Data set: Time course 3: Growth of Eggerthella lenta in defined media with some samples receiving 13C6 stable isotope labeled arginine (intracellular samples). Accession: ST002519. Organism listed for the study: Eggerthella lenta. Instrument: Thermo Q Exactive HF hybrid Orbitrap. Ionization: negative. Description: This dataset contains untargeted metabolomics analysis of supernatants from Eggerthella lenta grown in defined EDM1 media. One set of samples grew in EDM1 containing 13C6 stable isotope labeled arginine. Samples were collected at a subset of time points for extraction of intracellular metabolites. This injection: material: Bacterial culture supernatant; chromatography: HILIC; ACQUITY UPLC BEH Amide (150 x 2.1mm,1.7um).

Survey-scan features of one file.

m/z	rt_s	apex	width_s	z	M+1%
258.9791	518	3.3e4	5	-	-
304.9845	518	2.6e4	7	-	-
145.0982	518	2.1e4	3	-	-
230.9407	518	2.0e4	5	-	-
113.9890	518	1.9e4	6	-	-
426.0722	518	1.8e4	7	-	-
84.9387	518	1.5e4	4	-	-
329.9776	518	1.4e4	6	-	-
85.9466	518	1.4e4	7	-	-
131.0462	520	7.5e4	4	-	-
154.0622	520	6.6e4	4	-	-
197.0681	520	6.5e4	4	-	-
187.9577	520	3.7e4	8	-	-
245.0756	520	2.9e4	6	-	-
142.9440	520	2.5e4	6	-	-
115.9231	520	2.4e4	7	-	-
260.0636	520	1.8e4	3	-	-
282.9459	520	1.6e4	4	-	-
147.9270	520	1.4e4	4	-	-
134.8947	520	2.1e5	4	-	-
248.9219	520	1.6e5	6	-	-
243.9531	520	4.7e4	7	-	-
248.9581	520	2.5e4	9	-	-
91.0071	520	1.9e4	5	-	-
204.9321	520	1.8e4	5	-	-
249.9221	520	1.6e4	5	-	-
129.9757	521	5.2e4	4	-	-
195.9058	521	4.4e4	6	-	-
221.9029	521	2.6e4	6	-	-
135.8948	521	2.6e4	4	-	-
189.9970	521	2.6e4	5	-	-
171.9470	521	2.3e4	4	-	-
119.9075	521	2.3e4	5	-	-
249.9659	521	2.2e4	9	-	-
271.9478	521	2.1e4	4	-	-
317.9530	521	2.1e4	4	-	-
94.9807	521	1.9e4	6	-	-
231.9056	521	1.8e4	8	-	-
136.8629	521	1.7e4	4	-	-
212.0189	521	1.7e4	18	-	-
97.9314	521	1.6e4	6	-	-
115.9159	521	1.5e4	4	-	-
90.9336	521	1.5e4	6	-	-
144.8915	521	1.4e4	6	-	-
178.0510	521	1.4e4	6	-	-
192.9115	521	1.4e4	4	-	-
194.9059	522	2.1e5	6	-	-
213.8799	522	1.2e5	4	-	-
163.8974	522	7.4e4	4	-	-
220.0076	522	6.9e4	4	-	-
136.8916	522	6.4e4	5	-	-
177.9031	522	6.3e4	4	-	-
201.9062	522	4.8e4	5	-	-
197.9632	522	4.7e4	4	-	-
215.8768	522	4.6e4	4	-	-
119.9469	522	4.6e4	6	-	-
223.9086	522	3.8e4	4	-	-
273.8912	522	3.6e4	4	-	-
164.9570	522	3.1e4	6	-	-
165.8945	522	2.8e4	4	-	-
161.9137	522	2.7e4	4	-	-
316.9093	522	2.6e4	3	-	-
186.0384	522	2.6e4	4	-	-
214.8798	522	2.5e4	3	-	-
115.9445	522	2.4e4	6	-	-
258.9160	522	2.4e4	3	-	-
203.0286	522	2.3e4	5	-	-
199.8510	522	2.1e4	5	-	-
192.9001	522	1.8e4	4	-	-
121.9440	522	1.7e4	5	-	-
196.8950	522	1.6e4	5	-	-
171.9106	522	1.6e4	4	-	-
229.9012	522	1.6e4	3	-	-
143.9156	522	1.5e4	4	-	-
184.9160	522	1.4e4	4	-	-
326.9036	522	1.4e4	3	-	-
159.9392	522	1.4e4	4	-	-
217.9524	522	5.3e4	5	-	-
160.9355	522	4.9e4	4	-	-
134.8652	522	3.2e4	6	-	-
181.9473	522	2.0e4	6	-	-
144.9550	522	1.6e4	5	-	-
105.9894	522	1.6e4	5	-	-
232.0468	523	4.8e4	2	-	-
129.9363	524	1.3e5	8	-	-
71.0136	525	7.8e4	2	-	-
202.9289	526	1.6e5	4	-	-
87.5475	526	8.8e4	4	-	-
158.9389	527	1.0e5	7	-	-
91.0020	527	8.2e4	5	-	-
131.5061	527	1.7e5	3	-	-
130.6612	527	1.7e5	3	-	-
355.0279	528	1.5e5	3	-	-
310.1257	528	9.2e4	12	-	-
98.9392	528	8.3e4	12	-	-
109.0294	528	5.9e4	4	-	-
288.0814	528	1.5e5	11	-	-
131.0919	529	8.7e4	2	-	-
129.0194	529	7.0e4	4	-	-
172.0730	529	3.7e4	5	-	-
111.0200	530	1.8e5	106	-	-
130.0509	530	1.7e5	23	-	-
142.0509	530	1.6e5	50	-	-
233.9301	530	1.3e5	18	-	-
235.9262	530	1.0e5	24	-	-
148.0438	530	9.5e4	31	-	-
129.0558	530	9.3e4	35	-	-
387.1403	530	7.8e4	7	-	-
119.0542	530	5.9e4	31	-	-
280.1151	530	3.0e4	6	-	-
578.1998	530	1.8e5	6	1	21
129.9363	530	1.7e5	10	-	-
188.9417	530	9.1e4	12	-	-
186.9339	530	5.5e4	15	-	-
149.0455	530	4.4e4	9	-	-
752.2878	530	3.0e4	5	-	-
775.2782	530	2.0e4	6	-	-
145.0618	531	2.6e4	3	-	-
145.0699	531	1.9e4	32	-	-
568.2440	531	7.9e4	6	1	28
315.0165	531	2.0e4	3	-	-
157.9313	532	2.7e4	17	-	-
490.1127	532	2.1e4	5	-	-
450.1120	532	1.7e4	8	-	-
184.8897	532	1.6e4	8	-	-
272.0655	533	1.8e5	12	-	-
210.0651	533	1.8e5	20	-	-
276.0660	533	1.0e5	6	-	-
131.0558	533	9.0e4	4	-	-
233.9360	533	8.8e4	17	-	-
174.9261	533	8.2e4	21	-	-
131.0715	533	5.2e4	25	-	-
118.0227	533	4.5e4	48	-	-
231.8686	533	4.2e4	9	-	-
185.9474	533	4.1e4	19	-	-
349.0685	533	3.2e4	3	-	-
198.0885	533	2.5e4	6	-	-
213.0133	533	1.8e4	6	-	-
501.0807	533	1.6e4	10	-	-
257.0110	533	5.8e4	16	-	-
231.9983	533	3.9e4	8	-	-
175.9246	533	2.5e4	7	-	-
469.1433	533	1.8e4	9	-	-
100.9155	533	1.7e4	9	-	-
100.9523	533	1.7e4	22	-	-
116.9526	533	1.5e4	8	-	-
112.0404	533	1.4e4	9	-	-
232.0470	534	5.4e4	16	-	-
456.1443	534	1.8e4	11	-	-
429.1249	534	1.5e4	12	-	-
117.0430	534	1.4e4	8	-	-
259.0660	535	1.2e5	15	1	8
449.1094	535	8.4e4	11	-	-
222.0443	535	8.1e4	5	-	-
167.9972	535	5.1e4	5	-	-
115.9444	535	2.3e4	5	-	-
120.0124	535	2.1e4	6	-	-
397.1401	535	1.8e4	6	-	-
391.8716	535	1.6e4	11	-	-
375.0378	535	1.5e4	10	-	-
294.0474	536	7.6e4	22	-	-
439.1538	536	4.1e4	10	-	-
147.9269	536	2.2e4	13	-	-
491.1257	536	2.2e4	11	-	-
451.1103	536	2.2e4	12	-	-
126.0309	536	1.9e4	8	-	-
517.0966	536	1.7e4	10	-	-
233.1547	536	1.4e4	19	-	-
314.0064	536	4.2e4	14	-	-
171.9318	536	3.7e4	21	-	-
131.0913	536	2.5e4	4	-	-
143.9520	536	2.1e4	15	-	-
229.9524	536	1.8e4	16	-	-
441.0782	536	1.5e4	13	-	-
137.0244	536	1.4e4	8	-	-
91.0202	537	5.3e4	11	-	-
61.9975	537	2.7e4	8	-	-
297.0044	538	1.9e5	7	1	10
320.0188	538	6.7e4	19	-	-
311.0380	538	3.2e4	4	-	-
234.0441	538	2.0e4	16	-	-
439.0805	538	3.9e4	13	-	-
318.9865	538	2.7e4	9	-	-
215.0675	538	2.6e4	5	-	-
190.0834	538	1.7e4	10	-	-
326.0372	539	1.7e4	17	-	-
115.9432	540	2.5e4	15	-	-
143.0462	540	1.8e4	4	-	-
217.9524	541	8.4e4	20	-	-
105.0193	541	8.2e4	10	-	-
114.9341	541	7.1e4	22	-	-
100.9261	541	2.7e4	22	-	-
146.9224	541	2.2e4	21	-	-
240.8709	541	1.4e4	14	-	-
146.9386	542	1.7e5	20	-	-
310.0635	542	6.2e4	16	-	-
223.9087	542	5.2e4	15	-	-
388.0064	542	2.8e4	16	-	-
119.9075	542	2.6e4	17	-	-
143.9156	542	2.2e4	15	-	-
258.0499	542	2.2e4	16	-	-
378.0507	542	1.7e4	14	-	-
238.0682	542	1.5e4	13	-	-
281.0272	542	1.6e5	4	1	10
369.0433	542	5.5e4	5	-	-
115.8972	542	3.2e4	15	-	-
113.9889	543	2.3e4	21	-	-
214.1311	543	1.8e4	4	-	-
137.0356	543	1.7e4	9	-	-
285.9088	543	1.6e4	14	-	-
90.9336	543	1.5e4	16	-	-
309.9900	543	1.4e4	12	-	-
116.9209	544	2.2e5	8	1	9
140.9861	544	3.3e4	13	-	-
189.0130	544	1.5e4	12	-	-
130.0509	544	1.5e5	4	-	-
192.9001	544	2.5e4	11	-	-
247.9631	544	1.6e4	18	-	-
134.8947	545	1.8e5	13	-	-
136.8916	545	6.1e4	15	-	-
220.0076	545	6.0e4	13	-	-
165.8944	545	2.7e4	15	-	-
180.9731	545	1.8e4	10	-	-
159.9392	545	1.8e4	18	-	-
250.0182	545	1.7e4	11	-	-
216.8769	545	1.4e4	8	-	-
118.9268	546	4.2e4	21	-	-
144.9550	546	1.5e4	21	-	-
137.0355	546	1.4e4	7	-	-
316.9094	546	1.4e4	13	-	-
116.9514	547	2.1e4	21	-	-
248.9220	547	1.5e5	16	-	-
372.0308	547	8.9e4	4	-	-
163.8974	547	7.9e4	18	-	-
90.9885	547	4.7e4	8	-	-
91.0203	547	4.6e4	10	-	-
102.9488	547	3.3e4	22	-	-
299.9192	547	3.2e4	16	-	-
449.9742	547	2.9e4	2	-	-
221.9029	547	2.7e4	16	-	-
448.0264	547	2.3e4	4	-	-
171.9106	547	2.2e4	18	-	-
275.8799	547	1.6e4	10	-	-
470.0081	547	1.6e4	3	-	-
204.9321	547	1.6e4	12	-	-
142.9290	548	5.6e4	24	-	-
197.9632	548	3.1e4	10	-	-
115.9438	548	2.9e4	10	-	-
171.9470	548	2.6e4	18	-	-
140.9860	548	2.3e4	5	-	-
187.8611	548	2.2e4	8	-	-
188.9332	548	2.1e4	23	-	-
162.8391	548	2.0e4	8	-	-
265.8511	548	2.0e4	7	-	-
207.9313	548	2.0e4	21	-	-
160.8421	548	1.9e4	8	-	-
199.8511	548	1.9e4	15	-	-
249.9222	548	1.9e4	15	-	-
189.8582	548	1.4e4	8	-	-
160.9355	549	6.2e4	17	-	-
117.9191	549	5.4e4	21	-	-
187.1201	549	4.0e4	5	-	-
201.9062	549	3.2e4	10	-	-
258.9160	549	2.5e4	13	-	-
115.9253	549	1.8e4	9	-	-
102.9568	549	1.7e4	9	-	-
213.8799	550	1.7e5	11	-	-
194.9059	550	1.6e5	12	-	-
134.8947	550	1.6e5	3	-	-
177.9031	550	6.9e4	13	-	-
215.8768	550	6.7e4	11	-	-
129.9758	550	6.3e4	12	-	-
119.9470	550	4.6e4	10	-	-
78.9583	550	4.4e4	17	-	-
128.9596	550	3.3e4	22	-	-
115.9227	550	3.0e4	5	-	-
180.8998	550	2.0e4	13	-	-
293.1762	550	1.6e4	24	-	-
115.9260	550	1.4e4	5	-	-
154.0622	550	1.4e4	7	-	-
132.8679	550	5.1e4	16	-	-
134.8652	550	3.0e4	16	-	-
132.0302	550	2.8e4	5	-	-
154.9283	550	2.5e4	2	-	-
195.9058	550	2.2e4	12	-	-
135.8947	550	2.2e4	15	-	-
362.0353	550	1.8e4	3	-	-
91.0084	550	1.7e4	6	-	-
136.8629	550	1.6e4	14	-	-
216.9285	551	2.1e5	4	-	-
164.9570	551	1.2e5	9	-	-
161.9137	551	7.7e4	2	-	-
152.0023	551	7.5e4	3	-	-
216.8538	551	6.3e4	3	-	-
231.9947	551	5.1e4	2	-	-
390.8707	551	4.7e4	25	-	-
392.0246	551	4.2e4	2	-	-
362.8757	551	3.8e4	23	1	20
88.0405	551	3.7e4	14	-	-
153.8686	551	3.2e4	10	-	-
215.8687	551	3.2e4	7	-	-
144.0302	551	3.1e4	23	-	-
234.9550	551	3.0e4	2	-	-
189.9403	551	2.4e4	2	-	-
133.0143	551	2.1e4	3	-	-
159.9653	552	1.9e5	3	-	-
444.8197	552	1.3e5	3	-	-
166.9751	552	8.9e4	2	-	-
233.0067	552	7.2e4	2	-	-
296.8201	552	6.2e4	2	-	-
335.8746	552	6.1e4	3	-	-
387.8462	552	5.3e4	5	-	-
259.8585	552	5.0e4	3	-	-
289.8691	552	4.8e4	2	-	-
532.8420	552	4.7e4	2	-	-
446.8206	552	2.8e4	13	-	-
397.0020	552	1.7e4	12	-	-
542.7971	553	6.5e4	12	-	-
663.9739	553	2.8e4	5	-	-
133.0506	553	2.3e4	34	-	-
544.7973	553	2.1e4	10	-	-
241.8922	553	1.6e4	4	-	-
194.9989	554	2.0e5	7	-	-
194.9570	554	1.6e5	6	-	-
158.9253	554	1.1e5	6	-	-
73.2326	554	7.1e4	8	-	-
292.9429	554	6.9e4	8	-	-
292.9390	554	4.9e4	8	-	-
97.2390	554	4.8e4	8	-	-
96.7014	554	4.8e4	7	-	-
80.9633	554	4.6e4	6	-	-
198.9178	554	3.2e4	13	-	-
79.9669	554	1.8e4	8	-	-
194.9549	554	1.3e5	8	-	-
276.8612	554	1.1e5	6	-	-
267.0116	554	6.6e4	4	-	-
172.1091	554	4.2e4	4	-	-
310.0178	554	2.3e4	5	-	-
62.9640	554	2.1e4	5	-	-
207.0511	554	2.0e4	8	-	-
684.8322	555	6.5e4	6	-	-
782.8084	555	2.9e4	5	-	-
198.8933	556	1.1e5	14	-	-
96.9756	556	1.1e5	8	-	-
73.2313	556	9.2e4	8	-	-
178.9401	556	9.0e4	6	-	-
176.9780	556	7.2e4	6	-	-
97.9739	556	6.4e4	6	-	-
610.8002	556	5.8e4	7	-	-
392.9047	556	5.2e4	7	-	-
176.8901	556	5.0e4	7	-	-
374.8385	556	2.6e4	7	-	-
97.7257	556	2.2e4	7	-	-
97.7274	556	2.0e4	8	-	-
490.8818	556	2.0e4	7	-	-
586.8547	557	2.0e5	6	-	-
294.8717	557	1.6e5	11	1	16
510.8596	557	1.6e5	13	-	-
512.8231	557	1.5e5	7	-	-
96.9632	557	1.3e5	3	-	-
414.8463	557	6.3e4	6	-	-
706.8140	557	4.9e4	8	-	-
294.0291	557	4.8e4	5	-	-
179.8844	557	3.9e4	11	-	-
297.0219	557	3.0e4	3	-	-
428.8566	557	3.0e4	13	-	-
392.8489	557	3.0e4	10	-	-
212.0182	557	2.1e4	15	-	-
398.8864	557	1.8e4	6	-	-
411.0175	557	9.1e4	7	-	-
350.9963	557	3.9e4	2	-	-
630.8185	557	2.6e4	8	-	-
414.8865	557	1.8e4	10	-	-
608.9201	558	9.0e4	5	1	32
207.0146	558	7.7e4	9	-	-
606.9718	558	6.1e4	5	-	-
293.0203	558	3.8e4	11	-	-
304.9915	558	1.7e4	7	-	-
509.9975	559	3.9e4	7	-	-
510.9907	559	2.2e4	6	-	-
334.8799	560	1.7e4	8	-	-
115.9207	560	2.1e5	3	-	-
741.9248	560	4.5e4	5	-	-
752.9153	560	3.5e4	3	-	-
839.9020	560	3.2e4	4	-	-
145.0505	560	2.0e4	5	-	-
139.9751	560	2.0e4	4	-	-
790.9137	560	1.8e4	3	-	-
293.1759	560	1.5e4	4	-	-
321.0697	561	3.0e4	5	-	-
499.0704	561	1.9e4	3	-	-
819.4589	561	1.7e4	3	-	-
643.9470	562	4.6e4	4	-	-
394.1114	562	4.6e4	4	-	-
336.8874	562	1.9e4	3	-	-
212.1335	562	1.6e4	5	-	-
154.0651	562	4.7e4	4	-	-
161.9136	562	2.9e4	4	-	-
434.8642	562	2.2e4	9	-	-
692.9358	562	2.0e4	4	-	-
